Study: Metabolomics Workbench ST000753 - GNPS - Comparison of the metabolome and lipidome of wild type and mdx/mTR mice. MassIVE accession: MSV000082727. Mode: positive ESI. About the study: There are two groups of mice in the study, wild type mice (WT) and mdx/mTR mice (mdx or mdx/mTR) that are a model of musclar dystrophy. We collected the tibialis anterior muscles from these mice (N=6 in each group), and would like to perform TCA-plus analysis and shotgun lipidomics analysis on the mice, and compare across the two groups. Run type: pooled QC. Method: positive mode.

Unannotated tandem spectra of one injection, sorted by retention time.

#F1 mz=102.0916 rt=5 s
M/Z,abundance
60.045,1.00
60.082,0.14
102.089,0.73

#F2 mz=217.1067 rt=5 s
M/Z,abundance
54.988,0.06
59.061,0.05
71.954,0.01
74.932,0.02
97.992,0.06
98.975,0.47
100.077,0.01
115.961,0.05
121.102,0.02
129.081,0.02
147.081,0.05
155.071,0.06
155.079,0.01
157.016,0.08
157.092,0.02
158.012,0.43
173.078,0.06
175.985,0.08
176.010,0.01
180.982,0.04
199.050,0.03
199.125,0.03
199.144,0.01
200.143,0.03
217.105,1.00

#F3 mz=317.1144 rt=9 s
M/Z,abundance
59.065,0.04
88.108,0.02
98.976,0.08
190.904,0.01
194.971,0.01
197.044,0.02
198.971,0.01
214.961,0.02
255.011,0.03
256.965,0.54
256.998,0.02
257.959,0.03
258.265,0.02
261.129,0.03
264.229,0.02
274.978,0.02
282.145,0.01
282.246,0.06
298.878,0.02
299.036,0.01
299.214,0.01
300.302,0.02
317.115,1.00

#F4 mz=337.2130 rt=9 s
M/Z,abundance
59.063,1.00
279.094,0.06
337.213,0.60

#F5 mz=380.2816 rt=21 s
M/Z,abundance
102.128,1.00
149.022,0.16
173.075,0.06
195.122,0.20
203.098,0.06
204.089,0.06
217.103,0.06
251.044,0.16
264.269,0.11
276.037,0.10
279.093,0.09
279.156,0.07
287.144,0.06
303.109,0.11
345.109,0.07
345.147,0.11
345.166,0.14
345.243,0.06
346.006,0.10
362.150,0.10
362.170,0.12
362.295,0.06
363.118,0.08
363.150,0.07
363.171,0.13
363.236,0.07
363.311,0.15
380.281,0.27

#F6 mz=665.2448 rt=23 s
M/Z,abundance
112.896,0.44
114.894,0.27
136.939,0.60
138.936,0.36
218.940,0.45
220.940,0.32
222.992,0.30
234.920,0.50
292.877,0.68
294.870,0.37
300.948,0.59
302.943,0.50
316.922,0.42
318.918,0.48
320.914,0.35
332.892,0.28
414.897,0.31
418.874,0.32
424.938,0.29
482.925,0.31
484.917,0.49
508.767,0.27
564.933,0.69
566.757,0.46
566.914,0.52
566.940,1.00
604.938,0.45
605.241,0.29

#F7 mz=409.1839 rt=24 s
M/Z,abundance
112.895,0.07
114.893,0.11
136.940,0.04
138.937,0.01
210.872,0.02
212.869,0.07
212.970,0.01
234.915,0.02
236.915,0.01
245.007,0.01
268.831,0.01
276.908,0.01
292.877,0.01
308.851,0.03
309.868,0.01
310.847,0.27
310.946,0.01
327.042,0.01
409.184,1.00

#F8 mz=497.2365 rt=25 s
M/Z,abundance
136.940,0.94
218.943,0.69
234.917,0.50
300.947,0.33
316.921,1.00
332.895,0.25
398.925,0.41
414.898,0.08
497.237,0.89

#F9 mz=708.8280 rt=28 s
M/Z,abundance
136.939,0.25
160.902,0.09
166.950,0.10
176.872,0.09
218.945,0.22
234.916,0.71
270.829,0.19
292.869,0.11
316.920,0.83
332.882,0.09
332.898,0.67
332.961,0.18
340.902,0.12
414.893,0.33
425.160,0.09
512.791,0.20
512.878,1.00
528.844,0.11
528.890,0.15
610.783,0.31
610.839,0.72
610.865,0.74
610.963,0.09
648.693,0.18
648.742,0.16
648.830,0.11
648.873,0.09
678.800,0.09

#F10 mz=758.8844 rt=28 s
M/Z,abundance
136.942,0.06
218.945,0.13
234.917,0.09
300.946,0.25
308.851,0.04
316.920,0.36
332.888,0.04
382.957,0.06
414.891,0.08
464.789,0.05
464.958,0.08
465.021,0.05
480.823,0.06
480.929,0.26
496.898,0.05
496.924,0.05
562.761,0.06
562.922,0.19
562.957,0.06
578.908,0.51
594.884,0.18
594.926,0.05
660.736,0.11
660.894,0.18
660.921,0.12
698.834,0.06
698.900,0.06
758.886,1.00

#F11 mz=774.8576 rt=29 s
M/Z,abundance
136.940,0.09
176.874,0.12
218.943,0.09
234.922,0.20
292.875,0.09
300.946,0.20
316.921,0.45
324.912,0.06
332.885,0.07
332.896,0.09
398.923,0.15
398.947,0.06
414.885,0.08
480.917,0.06
496.902,0.37
512.864,0.13
578.799,0.06
578.907,0.46
594.865,0.20
594.882,0.26
594.905,0.16
610.861,0.08
676.773,0.13
676.878,0.20
676.907,0.15
714.732,0.08
744.735,0.08
774.858,1.00

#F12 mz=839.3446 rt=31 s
M/Z,abundance
425.136,0.52
453.167,1.00
839.341,0.14

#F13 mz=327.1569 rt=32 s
M/Z,abundance
88.113,0.08
98.984,1.00
112.897,0.12
152.059,0.12
153.068,0.13
160.897,0.09
168.058,0.08
174.990,0.75
215.024,0.18
225.061,0.07
228.096,0.12
229.096,0.09
245.034,0.10
245.083,0.19
245.111,0.07
249.180,0.07
251.000,0.72
253.094,0.07
267.074,0.62
267.151,0.09
277.184,0.08
277.222,0.07
292.141,0.09
292.196,0.09
309.145,0.07
309.240,0.14
310.155,0.07
310.225,0.07

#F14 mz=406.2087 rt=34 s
M/Z,abundance
105.070,0.15
106.073,0.10
107.075,0.02
121.064,0.10
122.067,0.06
123.069,0.03
129.053,0.02
147.063,0.03
268.126,0.05
269.126,0.08
283.103,0.02
284.021,0.02
302.032,0.03
324.101,0.04
346.020,0.27
388.183,0.02
389.187,1.00

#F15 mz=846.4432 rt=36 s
M/Z,abundance
119.085,0.13
135.080,0.04
281.138,0.10
295.118,0.03
397.201,0.03
415.211,1.00
432.238,0.59
846.444,0.24

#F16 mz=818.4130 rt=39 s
M/Z,abundance
119.086,0.10
135.080,0.02
281.139,0.04
387.183,0.25
404.210,0.15
415.213,1.00
432.239,0.63
818.415,0.41

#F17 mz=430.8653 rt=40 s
M/Z,abundance
105.071,0.21
107.088,0.05
119.088,0.41
133.065,1.00
135.085,0.17
279.118,0.49
297.135,0.82
297.148,0.17
413.184,0.51
414.202,0.31
415.204,0.31
415.221,0.64

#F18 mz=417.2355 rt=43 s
M/Z,abundance
107.086,0.02
119.085,1.00
120.088,0.65
121.092,0.16
133.065,0.03
135.080,0.12
136.084,0.08
137.086,0.03
282.143,0.03
283.143,0.04
297.124,0.02
399.208,0.03

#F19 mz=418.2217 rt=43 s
M/Z,abundance
119.085,0.44
120.088,0.44
121.091,0.11
122.095,0.03
133.064,0.04
134.068,0.01
135.079,0.06
136.083,0.05
137.086,0.03
249.110,0.01
267.124,0.02
282.134,0.01
283.145,0.02
284.158,0.01
298.130,0.01
369.264,0.02
377.123,0.01
383.216,0.03
383.278,0.02
398.201,0.01
400.211,0.02
401.172,0.01
401.209,0.02
401.247,0.02
418.219,1.00

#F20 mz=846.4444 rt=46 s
M/Z,abundance
119.086,0.09
135.080,0.03
281.139,0.07
397.201,0.02
415.212,1.00
432.239,0.38
846.444,0.18

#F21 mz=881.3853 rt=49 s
M/Z,abundance
453.168,0.25
467.184,1.00
881.387,0.28

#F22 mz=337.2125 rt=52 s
M/Z,abundance
59.063,1.00
133.064,0.05
187.115,0.03
277.249,0.02
279.093,0.08
305.215,0.02
319.194,0.03
319.215,0.03
319.261,0.07

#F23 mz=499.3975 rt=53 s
M/Z,abundance
59.063,0.18
71.063,0.12
85.081,0.07
101.109,0.15
102.128,0.37
119.083,0.09
230.246,0.12
231.057,0.14
283.165,0.11
284.176,0.08
365.115,0.08
365.139,0.08
373.972,0.16
415.200,0.08
428.324,0.08
437.187,0.09
439.200,0.26
446.336,0.08
446.383,0.29
464.344,0.17
464.374,0.26
481.151,0.14
481.242,0.16
481.335,0.09
481.377,0.20
482.368,0.40
497.764,0.07
499.393,1.00

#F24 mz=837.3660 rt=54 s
M/Z,abundance
422.206,0.03
423.157,0.66
423.224,0.02
437.194,0.04
438.196,0.04
439.194,0.02
453.166,1.00
495.214,0.11
837.370,0.34

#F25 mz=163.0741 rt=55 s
M/Z,abundance
51.025,0.05
77.040,0.51
81.075,0.02
105.034,0.99
163.075,1.00

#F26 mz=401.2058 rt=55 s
M/Z,abundance
59.063,0.61
88.113,0.03
119.086,0.02
234.118,0.01
345.133,0.02
356.170,0.02
384.269,0.02
401.209,1.00

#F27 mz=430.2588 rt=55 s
M/Z,abundance
59.062,0.02
88.076,0.03
88.113,0.78
105.071,0.02
115.075,0.23
119.087,0.06
133.064,0.32
133.099,0.03
151.073,0.02
225.187,0.02
251.130,0.06
263.129,0.08
279.124,0.31
281.249,0.03
283.068,0.03
314.115,0.03
363.262,0.02
367.320,0.02
377.299,0.03
385.205,0.02
395.183,0.06
395.202,0.04
395.271,0.03
395.319,0.03
413.196,0.49
413.225,0.11
413.308,0.07
430.256,1.00

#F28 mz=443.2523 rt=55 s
M/Z,abundance
59.063,0.28
100.114,0.01
101.110,0.01
119.086,0.04
147.115,0.03
163.110,0.01
301.058,0.01
389.336,0.06
390.312,0.01
406.957,0.01
407.350,0.03
407.363,0.01
408.265,0.01
426.241,0.01
426.355,0.01
426.384,0.01
443.254,1.00

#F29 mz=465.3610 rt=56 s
M/Z,abundance
59.064,0.12
187.149,0.03
271.208,0.05
291.240,0.05
301.137,0.05
301.219,0.04
317.249,0.04
329.245,0.05
331.140,0.03
331.248,0.03
349.093,0.03
354.194,0.06
383.121,0.04
383.190,0.03
391.252,0.03
392.157,0.03
401.348,0.15
405.155,0.03
405.176,0.10
405.225,0.05
411.324,0.11
411.343,0.07
419.355,0.07
429.342,0.36
447.345,0.53
448.212,0.25
463.756,0.04
465.355,1.00

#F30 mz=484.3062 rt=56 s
M/Z,abundance
88.077,0.01
88.113,0.34
100.113,0.01
205.168,0.01
273.261,0.01
277.211,0.01
291.229,0.01
305.246,0.01
315.267,0.01
317.248,0.01
319.233,0.01
333.276,0.01
343.266,0.01
349.280,0.01
371.329,0.02
389.337,0.03
389.358,0.01
395.320,0.01
395.340,0.01
403.357,0.16
413.341,0.14
431.353,0.25
449.320,0.01
449.364,0.19
467.372,0.20
484.303,1.00

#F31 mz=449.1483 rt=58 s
M/Z,abundance
133.064,0.03
175.013,0.03
260.993,0.07
315.099,0.03
337.026,0.33
351.098,0.07
367.150,0.02
393.087,0.88
403.354,0.03
431.322,0.04
449.149,1.00

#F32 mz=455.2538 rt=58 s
M/Z,abundance
59.063,0.21
395.131,0.01
420.321,0.01
438.318,0.01
453.729,0.01
455.255,1.00

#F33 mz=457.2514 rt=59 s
M/Z,abundance
59.062,0.12
88.112,0.01
107.084,0.01
119.086,0.04
133.100,0.05
135.081,0.03
159.115,0.01
161.132,0.16
175.113,0.01
177.130,0.01
281.143,0.01
311.125,0.01
337.207,0.03
376.327,0.01
386.316,0.01
397.126,0.01
404.324,0.02
404.340,0.01
422.330,0.01
422.349,0.01
439.337,0.01
440.268,0.02
440.346,0.01
457.253,1.00

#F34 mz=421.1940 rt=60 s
M/Z,abundance
143.157,0.01
185.098,0.01
256.987,0.02
287.147,0.02
338.890,0.01
338.976,0.02
359.192,0.01
361.156,0.01
361.218,0.01
385.303,0.01
386.357,0.01
403.176,0.01
403.322,0.02
421.191,1.00

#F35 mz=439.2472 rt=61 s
M/Z,abundance
55.060,0.01
88.111,0.02
111.047,0.04
119.085,0.62
133.064,0.13
159.085,0.02
173.099,0.03
173.132,0.03
219.102,0.03
223.170,0.03
245.215,0.02
261.112,0.45
304.125,0.01
305.175,0.09
338.208,0.04
338.223,0.01
375.338,0.06
379.142,0.15
403.294,0.03
403.318,0.09
403.351,0.03
421.214,0.05
421.325,0.08
422.310,0.06
439.247,1.00

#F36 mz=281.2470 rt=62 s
M/Z,abundance
57.070,0.05
67.054,0.02
71.085,0.02
81.070,0.02
91.053,0.03
95.086,0.02
97.098,0.03
109.100,0.03
121.029,0.02
121.106,0.02
122.031,0.07
123.037,0.03
133.064,0.03
133.104,0.03
135.082,0.04
135.113,0.03
141.123,0.03
149.022,0.57
150.025,0.86
151.027,1.00
206.090,0.09
207.093,0.18
245.226,0.03
253.242,0.06
263.198,0.03
263.237,0.12
281.249,0.31

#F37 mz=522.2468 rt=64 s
M/Z,abundance
105.070,0.16
111.047,0.03
119.050,0.05
184.076,0.07
185.076,0.04
203.139,0.02
218.094,0.02
244.267,0.04
265.113,0.14
337.016,0.03
337.040,0.04
346.280,0.03
385.152,0.08
385.164,0.04
385.174,0.03
393.089,0.32
399.151,0.02
399.251,0.04
449.146,0.58
461.198,0.05
479.214,0.07
486.374,0.03
505.160,0.03
505.223,1.00
505.390,0.02
522.250,0.61

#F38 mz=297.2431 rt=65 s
M/Z,abundance
57.072,0.03
67.055,0.02
81.075,0.03
93.072,0.03
107.086,0.03
121.032,0.03
121.101,0.05
133.062,0.04
133.097,0.03
135.119,0.06
149.022,0.93
149.129,0.05
150.026,1.00
151.144,0.03
163.144,0.05
165.122,0.03
173.132,0.05
177.166,0.03
205.083,0.10
206.089,0.27
243.209,0.04
262.219,0.03
265.185,0.04
265.221,0.08
279.174,0.03
279.194,0.03
279.232,0.28
280.163,0.43

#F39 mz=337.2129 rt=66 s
M/Z,abundance
59.063,0.40
105.068,0.01
119.085,0.01
133.065,0.06
144.102,0.01
159.115,0.03
187.110,0.04
201.050,0.01
216.957,0.02
240.144,0.01
279.080,0.01
279.096,0.03
319.209,0.01
319.274,0.03
337.214,1.00

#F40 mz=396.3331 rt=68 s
M/Z,abundance
71.087,0.04
85.027,0.04
88.114,0.12
89.060,0.05
119.085,0.03
130.162,0.02
133.085,0.15
177.108,0.05
185.193,0.03
229.220,0.06
239.151,0.43
276.201,0.02
295.193,0.09
315.263,0.04
337.121,0.05
337.196,0.05
337.210,0.05
360.291,0.05
361.268,0.04
378.264,0.10
379.304,1.00
379.341,0.09

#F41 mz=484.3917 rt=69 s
M/Z,abundance
88.113,0.09
89.060,0.03
133.086,0.04
161.136,0.02
184.072,0.02
185.077,0.02
263.237,0.03
273.237,0.05
281.245,0.03
291.233,0.03
305.250,0.04
319.265,0.04
327.199,0.10
337.242,0.03
385.344,0.04
389.344,0.07
389.366,0.02
395.332,0.03
403.356,0.28
413.342,0.28
421.368,0.18
431.352,0.47
449.362,0.43
467.370,1.00
484.390,0.92

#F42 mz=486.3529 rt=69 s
M/Z,abundance
71.065,0.02
88.113,0.31
133.093,0.02
173.139,0.02
259.202,0.02
277.215,0.03
291.239,0.02
319.255,0.03
331.238,0.02
335.301,0.02
349.310,0.03
391.366,0.02
397.344,0.08
405.348,0.03
405.374,0.10
413.346,0.02
415.357,0.30
423.369,0.02
433.309,0.03
433.366,0.34
441.201,0.02
451.380,0.23
468.381,0.03
469.187,0.04
469.251,0.03
469.367,0.09
469.393,0.18
486.354,1.00

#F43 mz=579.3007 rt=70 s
M/Z,abundance
59.062,0.02
184.072,0.04
301.141,1.00
452.173,0.04
520.332,0.05
521.345,0.20
561.334,0.04
561.416,0.03
562.284,0.05
562.404,0.03
579.306,0.53

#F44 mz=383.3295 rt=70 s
M/Z,abundance
59.062,0.02
81.070,0.01
95.086,0.01
104.990,0.01
109.100,0.01
131.087,0.01
133.063,0.04
144.090,0.01
157.099,0.01
159.084,0.01
159.114,0.02
161.142,0.01
163.152,0.02
173.132,0.01
231.102,0.05
233.124,0.01
249.115,0.05
281.106,0.01
301.140,0.34
301.250,0.01
329.275,0.02
333.281,0.04
347.290,0.03
365.306,0.04
383.331,1.00

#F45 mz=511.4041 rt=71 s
M/Z,abundance
59.062,0.18
97.076,0.11
233.076,0.07
274.272,0.12
279.233,0.10
297.234,0.08
301.296,0.06
325.225,0.07
342.277,0.10
343.267,0.06
353.302,0.06
395.264,0.07
415.355,0.15
422.353,0.17
430.363,0.16
440.357,0.34
447.393,0.06
451.266,0.07
457.370,0.06
458.365,0.68
458.388,0.07
475.373,0.39
476.238,0.08
476.328,0.13
476.384,1.00
493.390,0.78
494.242,0.16
494.393,0.81

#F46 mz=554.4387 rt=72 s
M/Z,abundance
88.113,0.03
239.162,0.03
279.231,0.04
335.231,0.03
345.290,0.04
361.273,0.04
369.273,0.03
373.275,0.05
377.267,0.03
379.284,0.04
389.339,0.08
391.284,0.05
391.364,0.04
413.263,0.03
413.287,0.04
455.392,0.04
465.371,0.04
465.397,0.04
483.379,0.10
495.179,0.04
496.319,0.05
496.341,0.05
501.391,0.35
519.404,1.00
537.209,0.03
537.417,0.72
542.325,0.05
554.441,0.54

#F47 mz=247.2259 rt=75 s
M/Z,abundance
89.062,0.12
123.078,0.08
134.103,0.03
169.964,0.29
188.094,0.14
230.151,0.21
247.223,1.00

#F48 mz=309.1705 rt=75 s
M/Z,abundance
59.067,0.08
89.059,0.09
105.071,0.11
123.040,0.05
131.083,0.09
133.064,0.83
136.930,0.04
141.096,0.06
144.091,0.04
151.099,0.05
151.113,0.05
159.085,0.20
159.112,0.10
193.121,0.10
197.078,0.05
201.094,0.10
221.121,0.11
231.103,1.00
249.110,0.44
253.146,0.11
277.173,0.10
281.222,0.19
291.239,0.12
291.275,0.13
292.222,0.04
292.257,0.52
296.060,0.06
309.172,0.46

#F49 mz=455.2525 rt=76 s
M/Z,abundance
59.063,0.25
59.091,0.01
119.087,0.06
133.059,0.02
133.066,0.02
133.086,0.01
151.078,0.01
187.097,0.01
283.179,0.04
284.185,0.01
319.271,0.02
337.282,0.02
377.347,0.03
391.356,0.05
395.151,0.03
395.342,0.07
397.205,0.02
401.327,0.02
401.343,0.05
401.354,0.04
402.359,0.02
414.298,0.04
419.355,0.09
437.347,0.02
437.374,0.03
438.339,0.02
438.355,0.02
455.252,1.00

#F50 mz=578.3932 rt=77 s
M/Z,abundance
104.107,0.02
184.073,0.13
502.329,0.06
520.340,1.00
578.393,0.14

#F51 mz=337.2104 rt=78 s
M/Z,abundance
59.062,1.00
187.120,0.03
279.088,0.05
319.277,0.04
337.212,0.60
